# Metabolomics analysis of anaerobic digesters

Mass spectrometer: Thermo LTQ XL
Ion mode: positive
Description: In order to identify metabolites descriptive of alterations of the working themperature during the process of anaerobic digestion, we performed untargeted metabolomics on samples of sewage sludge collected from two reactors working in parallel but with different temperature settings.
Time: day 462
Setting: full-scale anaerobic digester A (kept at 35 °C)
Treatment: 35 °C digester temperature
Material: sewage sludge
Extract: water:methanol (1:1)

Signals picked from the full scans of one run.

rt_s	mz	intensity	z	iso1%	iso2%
828	164.096	1.0e4	-	-	-
829	199.001	1.6e4	-	-	-
829	164.079	1.6e4	-	-	-
830	123.091	4.0e5	-	-	-
830	180.978	2.3e5	-	-	-
830	287.116	1.2e5	-	-	-
830	167.110	1.4e4	-	-	-
831	158.985	2.5e4	-	-	-
831	114.091	1.8e4	-	-	-
831	259.060	7.3e3	-	-	-
832	257.967	1.0e4	-	-	-
832	391.223	7.2e3	-	-	-
832	114.893	7.1e3	-	-	-
833	201.020	1.1e4	-	-	-
834	98.975	2.3e4	-	-	-
834	256.946	1.4e4	-	-	-
834	197.960	1.1e4	-	-	-
834	546.398	9.8e3	-	-	-
834	98.000	8.9e3	-	-	-
836	77.071	2.1e4	-	-	-
836	166.113	1.7e4	-	-	-
836	262.041	1.1e4	-	-	-
836	158.980	8.7e3	-	-	-
836	258.971	7.4e3	-	-	-
837	294.929	4.7e4	-	-	-
837	96.921	1.5e4	-	-	-
837	303.067	1.1e4	-	-	-
837	261.047	1.0e4	-	-	-
837	305.087	9.7e3	-	-	-
838	164.079	1.7e4	-	-	-
838	185.021	9.3e3	-	-	-
838	452.918	9.0e3	-	-	-
838	139.987	8.3e3	-	-	-
839	59.059	3.1e4	-	-	-
839	243.287	1.1e4	-	-	-
839	256.938	8.9e3	-	-	-
840	146.093	2.0e4	-	-	-
840	464.305	1.2e4	-	-	-
841	98.975	3.1e4	-	-	-
841	326.064	1.1e4	-	-	-
842	286.120	1.6e4	-	-	-
842	496.956	1.5e4	-	-	-
845	158.012	2.2e5	1	3	-
845	288.117	1.9e4	-	-	-
845	98.965	1.2e4	-	-	-
845	306.263	9.2e3	-	-	-
845	372.347	7.7e3	-	-	-
846	325.072	2.2e4	-	-	-
846	200.031	1.6e4	-	-	-
846	100.112	8.9e3	-	-	-
846	122.964	8.3e3	-	-	-
846	155.154	8.2e3	-	-	-
847	150.094	2.3e4	-	-	-
847	105.042	2.3e4	-	-	-
847	112.895	1.7e4	-	-	-
847	200.035	1.2e4	-	-	-
847	572.941	1.1e4	-	-	-
847	200.009	1.1e4	-	-	-
847	102.033	1.0e4	-	-	-
848	200.020	5.4e4	-	-	-
848	143.994	1.0e4	-	-	-
848	261.130	9.3e3	-	-	-
848	301.007	8.5e3	-	-	-
848	611.353	8.2e3	-	-	-
848	98.975	2.9e4	-	-	-
848	77.071	1.6e4	-	-	-
848	355.944	9.8e3	-	-	-
849	356.472	1.3e4	-	-	-
849	218.943	1.1e4	-	-	-
849	192.052	8.9e3	-	-	-
849	114.893	7.5e3	-	-	-
850	88.075	1.1e5	-	-	-
850	138.938	1.6e4	-	-	-
850	185.021	9.4e3	-	-	-
850	200.996	7.8e3	-	-	-
851	480.279	1.1e4	-	-	-
851	217.104	8.2e3	-	-	-
851	258.971	7.4e3	-	-	-
852	168.122	1.2e4	-	-	-
852	324.060	8.4e3	-	-	-
852	296.927	7.2e3	-	-	-
854	200.020	4.3e4	-	-	-
854	157.996	7.0e3	-	-	-
855	98.975	3.4e4	-	-	-
855	310.091	1.1e4	-	-	-
855	212.086	8.8e3	-	-	-
856	164.171	2.2e4	-	-	-
856	213.934	1.6e4	-	-	-
856	124.086	9.6e3	-	-	-
856	164.103	3.4e4	-	-	-
856	146.093	2.6e4	-	-	-
856	256.950	1.7e4	-	-	-
856	146.980	1.4e4	-	-	-
856	464.306	1.3e4	-	-	-
856	83.060	1.0e4	-	-	-
856	243.287	8.7e3	-	-	-
856	167.110	8.0e3	-	-	-
857	74.096	1.1e5	-	-	-
858	287.116	8.2e4	-	-	-
858	164.115	2.3e4	-	-	-
858	65.019	1.0e4	-	-	-
858	207.158	7.1e3	-	-	-
859	101.070	5.8e4	-	-	-
859	81.987	5.1e4	-	-	-
859	201.071	1.9e4	-	-	-
859	326.067	1.8e4	-	-	-
859	112.896	1.5e4	-	-	-
859	463.305	1.3e4	-	-	-
860	183.061	6.5e4	-	-	-
860	158.985	2.3e4	-	-	-
860	155.154	8.6e3	-	-	-
860	114.892	7.8e3	-	-	-
860	296.927	7.1e3	-	-	-
861	184.045	1.5e5	1	7	-
861	165.050	6.9e4	1	19	18
861	202.055	2.8e4	-	-	-
861	300.024	1.6e4	-	-	-
861	79.990	1.4e4	-	-	-
861	192.544	1.4e4	-	-	-
861	303.068	1.4e4	-	-	-
861	240.986	9.5e3	-	-	-
861	284.010	7.9e3	-	-	-
861	218.974	7.0e3	-	-	-
862	301.008	2.9e4	-	-	-
862	185.059	1.1e4	-	-	-
862	257.967	9.4e3	-	-	-
862	193.142	7.2e3	-	-	-
863	164.114	5.5e4	-	-	-
863	200.014	1.8e4	-	-	-
863	162.989	8.4e3	-	-	-
864	180.978	1.8e5	-	-	-
864	142.034	1.9e4	-	-	-
864	186.042	1.7e4	-	-	-
864	322.989	1.3e4	-	-	-
864	164.122	1.0e4	-	-	-
864	164.094	9.2e3	-	-	-
864	200.006	8.6e3	-	-	-
864	218.943	8.3e3	-	-	-
864	185.046	1.7e4	-	-	-
864	391.284	1.4e4	-	-	-
864	200.945	8.7e3	-	-	-
864	109.075	8.6e3	-	-	-
865	282.013	3.7e4	-	-	-
865	200.034	1.1e4	-	-	-
865	107.031	9.7e3	-	-	-
865	256.945	9.0e3	-	-	-
865	158.000	7.1e3	-	-	-
866	98.975	3.6e4	-	-	-
866	65.019	1.1e4	-	-	-
866	225.071	7.7e3	-	-	-
867	192.141	6.3e4	-	-	-
867	175.118	1.5e4	-	-	-
867	219.014	1.2e4	-	-	-
868	286.119	2.6e4	-	-	-
868	79.990	1.7e4	-	-	-
868	124.024	1.3e4	-	-	-
868	64.016	1.0e4	-	-	-
868	157.996	8.1e3	-	-	-
869	208.013	7.0e3	-	-	-
870	326.067	1.6e4	-	-	-
870	222.026	8.5e3	-	-	-
871	139.990	1.2e4	-	-	-
871	288.117	1.0e4	-	-	-
872	200.017	3.4e4	-	-	-
872	268.097	2.1e4	-	-	-
872	325.072	1.4e4	-	-	-
872	96.921	1.3e4	-	-	-
872	197.960	8.6e3	-	-	-
872	163.968	9.5e3	-	-	-
873	287.116	7.4e4	-	-	-
873	164.103	2.6e4	-	-	-
873	198.950	2.2e4	-	-	-
873	104.107	2.1e4	-	-	-
873	166.114	2.0e4	-	-	-
873	212.086	1.0e4	-	-	-
873	546.399	1.0e4	-	-	-
874	159.999	1.9e4	-	-	-
874	208.557	1.3e4	-	-	-
874	146.099	1.2e4	-	-	-
874	146.095	1.1e4	-	-	-
874	496.957	9.5e3	-	-	-
874	162.005	9.3e3	-	-	-
874	193.143	7.8e3	-	-	-
875	98.975	5.1e4	-	-	-
875	200.041	2.0e4	-	-	-
875	164.120	1.3e4	-	-	-
876	107.030	2.0e4	-	-	-
876	259.060	1.3e4	-	-	-
876	181.031	1.3e4	-	-	-
876	167.110	1.3e4	-	-	-
876	286.483	1.2e4	-	-	-
876	524.305	9.8e3	-	-	-
876	302.305	9.4e3	-	-	-
877	158.986	2.9e4	-	-	-
877	455.979	9.8e3	-	-	-
878	260.044	1.8e5	-	-	-
878	241.049	6.9e4	-	-	-
878	141.005	2.9e4	-	-	-
878	114.091	1.7e4	-	-	-
878	201.020	1.4e4	-	-	-
878	320.523	1.4e4	-	-	-
878	391.224	1.1e4	-	-	-
878	192.544	9.9e3	-	-	-
878	98.000	9.3e3	-	-	-
878	194.568	7.1e3	-	-	-
879	165.109	3.2e5	-	-	-
879	81.987	4.4e4	-	-	-
879	572.941	2.0e4	-	-	-
879	143.994	1.5e4	-	-	-
879	232.929	1.0e4	-	-	-
880	414.953	6.8e4	1	14	-
880	219.036	4.2e4	-	-	-
880	228.001	1.3e4	-	-	-
880	274.274	1.3e4	-	-	-
880	260.957	1.2e4	-	-	-
880	219.013	1.2e4	-	-	-
880	146.099	9.8e3	-	-	-
880	162.989	7.5e3	-	-	-
880	256.964	3.1e5	-	-	-
880	354.941	1.1e5	-	-	-
880	358.012	3.0e4	-	-	-
880	320.978	1.6e4	-	-	-
880	268.100	1.0e4	-	-	-
880	200.036	9.4e3	-	-	-
881	277.477	3.6e4	-	-	-
881	164.080	1.8e4	-	-	-
881	185.046	1.1e4	-	-	-
881	365.477	1.1e4	-	-	-
882	204.015	7.8e4	-	-	-
882	287.116	7.1e4	-	-	-
882	183.047	2.9e4	2	20	-
882	86.517	8.3e3	-	-	-
883	356.472	2.6e4	-	-	-
883	202.018	2.2e4	-	-	-
883	200.010	1.7e4	-	-	-
883	199.941	1.4e4	-	-	-
883	192.052	1.4e4	-	-	-
883	199.180	1.2e4	-	-	-
884	307.488	2.8e4	-	-	-
884	146.093	2.4e4	-	-	-
884	164.121	1.3e4	-	-	-
884	167.110	9.5e3	-	-	-
885	182.031	3.8e4	-	-	-
885	81.520	2.7e4	-	-	-
885	200.042	2.4e4	-	-	-
885	139.991	1.7e4	-	-	-
885	164.140	1.6e4	-	-	-
885	160.515	1.2e4	-	-	-
886	164.106	7.6e4	-	-	-
886	200.019	5.7e4	-	-	-
886	414.321	2.3e4	-	-	-
886	112.895	1.9e4	-	-	-
886	139.999	1.3e4	-	-	-
886	286.107	1.0e4	-	-	-
886	59.053	7.2e3	-	-	-
887	200.026	8.1e4	-	-	-
887	158.984	3.3e4	-	-	-
887	59.059	3.3e4	-	-	-
887	546.399	1.4e4	-	-	-
887	219.498	8.4e3	-	-	-
888	158.001	1.2e4	-	-	-
888	309.098	8.0e3	-	-	-
888	123.091	3.7e5	-	-	-
888	256.973	1.0e5	-	-	-
888	241.528	3.0e4	-	-	-
889	287.116	5.5e4	-	-	-
889	377.006	5.0e4	-	-	-
889	98.975	4.8e4	-	-	-
889	237.978	3.3e4	-	-	-
889	298.994	2.9e4	-	-	-
889	261.047	1.9e4	-	-	-
889	286.118	1.8e4	-	-	-
889	325.072	1.6e4	-	-	-
889	181.031	1.3e4	-	-	-
889	199.982	1.3e4	-	-	-
889	98.965	1.0e4	-	-	-
889	415.956	8.8e3	-	-	-
890	165.109	3.0e5	-	-	-
890	330.896	1.4e4	-	-	-
890	204.994	1.2e4	-	-	-
890	118.086	1.2e4	-	-	-
890	200.011	9.7e3	-	-	-
890	330.336	8.3e3	-	-	-
890	207.488	8.3e3	-	-	-
891	217.049	6.1e4	-	-	-
891	220.021	4.9e4	-	-	-
891	317.989	3.1e4	1	26	-
891	257.967	1.6e4	-	-	-
891	223.010	1.6e4	-	-	-
891	131.162	8.3e3	-	-	-
892	256.947	1.3e4	-	-	-
892	251.043	7.2e3	-	-	-
893	164.107	8.6e4	-	-	-
893	200.019	6.5e4	-	-	-
893	200.041	2.0e4	-	-	-
893	124.095	1.5e4	-	-	-
893	219.013	1.4e4	-	-	-
893	124.086	8.6e3	-	-	-
893	406.201	8.1e3	-	-	-
894	316.001	6.8e4	-	-	-
894	158.984	3.6e4	-	-	-
894	268.103	1.2e4	-	-	-
895	200.005	1.1e4	-	-	-
895	147.112	1.0e4	-	-	-
895	411.321	1.0e4	-	-	-
895	208.012	9.8e3	-	-	-
896	474.974	3.9e4	-	-	-
896	146.093	2.8e4	-	-	-
896	255.989	2.7e4	-	-	-
896	139.993	1.5e4	-	-	-
896	200.063	1.3e4	-	-	-
896	105.042	1.2e4	-	-	-
896	496.956	1.2e4	-	-	-
896	158.001	9.6e3	-	-	-
896	72.879	7.3e3	-	-	-
896	194.568	7.2e3	-	-	-
896	98.975	4.7e4	-	-	-
896	355.944	1.2e4	-	-	-
896	200.945	1.1e4	-	-	-
896	386.483	1.0e4	-	-	-
896	274.273	9.3e3	-	-	-
897	177.006	1.5e4	-	-	-
897	218.974	1.0e4	-	-	-
897	218.037	9.2e3	-	-	-
897	166.116	8.0e3	-	-	-
898	218.996	3.6e4	-	-	-
898	164.120	1.6e4	-	-	-
898	512.929	1.3e4	-	-	-
898	165.965	8.0e3	-	-	-
899	164.114	4.0e4	-	-	-
899	201.020	1.4e4	-	-	-
899	86.517	9.4e3	-	-	-
899	256.957	8.3e3	-	-	-
900	356.472	2.4e4	-	-	-
900	104.992	1.7e4	-	-	-
901	204.141	1.1e4	-	-	-
902	114.091	1.6e4	-	-	-
902	164.140	1.3e4	-	-	-
902	146.094	1.2e4	-	-	-
903	178.125	3.2e4	-	-	-
903	141.005	2.7e4	-	-	-
903	435.250	2.7e4	-	-	-
903	301.983	1.9e4	-	-	-
903	240.015	1.7e4	-	-	-
903	326.066	1.6e4	-	-	-
903	139.987	1.5e4	-	-	-
903	242.087	1.3e4	-	-	-
903	355.944	1.0e4	-	-	-
903	186.043	7.4e3	-	-	-
903	185.021	1.4e4	-	-	-
903	320.522	1.3e4	-	-	-
903	104.107	1.2e4	-	-	-
903	356.939	1.0e4	-	-	-
903	503.375	9.3e3	-	-	-
903	260.957	7.6e3	-	-	-
904	159.015	1.4e4	-	-	-
904	117.113	1.1e4	-	-	-
904	219.011	7.6e3	-	-	-
905	287.116	6.6e4	-	-	-
905	102.033	1.6e4	-	-	-
905	147.112	9.9e3	-	-	-
905	167.110	9.0e3	-	-	-
905	279.038	7.9e3	-	-	-
906	171.149	5.1e4	-	-	-
906	200.018	4.0e4	-	-	-
906	90.525	2.4e4	-	-	-
906	151.096	1.8e4	-	-	-
907	197.955	1.5e4	-	-	-
907	202.056	1.1e4	-	-	-
907	391.224	1.1e4	-	-	-
907	146.099	9.6e3	-	-	-
907	193.143	9.3e3	-	-	-
907	267.171	8.8e3	-	-	-
907	611.355	8.1e3	-	-	-
908	139.991	1.3e4	-	-	-
909	164.120	1.3e4	-	-	-
909	124.086	1.2e4	-	-	-
909	464.306	7.6e3	-	-	-
910	114.091	1.2e4	-	-	-
910	158.981	1.1e4	-	-	-
910	207.159	1.0e4	-	-	-
911	155.154	1.0e4	-	-	-
911	164.096	1.0e4	-	-	-
911	200.033	7.7e3	-	-	-
911	158.002	7.3e3	-	-	-
911	101.071	4.5e4	-	-	-
911	198.950	2.3e4	-	-	-
913	256.947	1.8e4	-	-	-
913	228.493	1.1e4	-	-	-
913	301.008	1.1e4	-	-	-
913	98.965	8.0e3	-	-	-
914	158.986	2.4e4	-	-	-
914	411.321	1.1e4	-	-	-
914	459.350	7.7e3	-	-	-
915	200.013	1.8e4	-	-	-
915	325.072	1.5e4	-	-	-
915	288.117	1.0e4	-	-	-
915	296.927	9.2e3	-	-	-
915	212.086	8.1e3	-	-	-
916	146.093	3.0e4	-	-	-
